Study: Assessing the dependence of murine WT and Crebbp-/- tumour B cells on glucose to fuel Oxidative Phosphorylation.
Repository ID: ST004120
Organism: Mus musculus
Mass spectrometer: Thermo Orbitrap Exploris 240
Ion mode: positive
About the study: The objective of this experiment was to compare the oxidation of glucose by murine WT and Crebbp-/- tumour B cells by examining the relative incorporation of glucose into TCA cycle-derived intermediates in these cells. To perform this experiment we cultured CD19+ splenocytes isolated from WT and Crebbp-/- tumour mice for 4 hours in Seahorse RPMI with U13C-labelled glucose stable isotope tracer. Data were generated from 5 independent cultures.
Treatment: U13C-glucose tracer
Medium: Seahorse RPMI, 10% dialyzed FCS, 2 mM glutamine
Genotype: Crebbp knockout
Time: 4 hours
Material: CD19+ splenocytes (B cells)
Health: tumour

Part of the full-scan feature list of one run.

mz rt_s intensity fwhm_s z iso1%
158.092 753 2.3e5 13 - -
127.098 753 2.1e5 12 - -
116.071 753 1.7e5 17 - -
295.078 753 1.1e5 12 - -
349.231 753 6.4e4 8 - -
175.152 753 5.5e4 4 - -
219.083 754 1.2e5 10 - -
368.196 754 1.0e5 12 - -
157.108 754 8.6e4 14 - -
238.115 754 8.1e4 12 - -
621.820 754 5.4e4 21 - -
197.101 755 4.3e5 12 - -
597.295 755 2.4e5 13 1 27
621.194 755 1.4e5 5 - -
252.163 755 6.3e4 9 - -
176.116 756 7.3e5 12 1 8
746.386 756 1.1e5 3 - -
254.092 756 9.9e4 12 - -
317.060 756 7.3e4 10 - -
621.068 756 5.1e4 39 - -
175.125 758 1.5e5 17 - -
828.758 758 7.3e4 11 - -
174.087 758 6.0e4 13 - -
175.150 758 5.5e4 8 - -
215.094 759 1.6e5 118 - -
175.111 759 9.5e4 9 - -
212.110 759 5.6e4 36 - -
212.137 759 5.6e4 38 - -
291.640 760 3.6e5 304 - -
621.319 761 1.5e5 6 - -
194.085 761 8.6e5 28 - -
175.121 761 4.9e5 5 - -
212.088 761 3.8e5 32 - -
198.124 761 9.3e4 251 - -
118.086 766 6.4e5 8 - -
212.107 766 7.2e4 29 - -
176.123 768 4.6e5 7 - -
275.091 768 1.1e5 168 - -
370.001 771 7.8e4 139 - -
194.085 772 8.5e5 16 - -
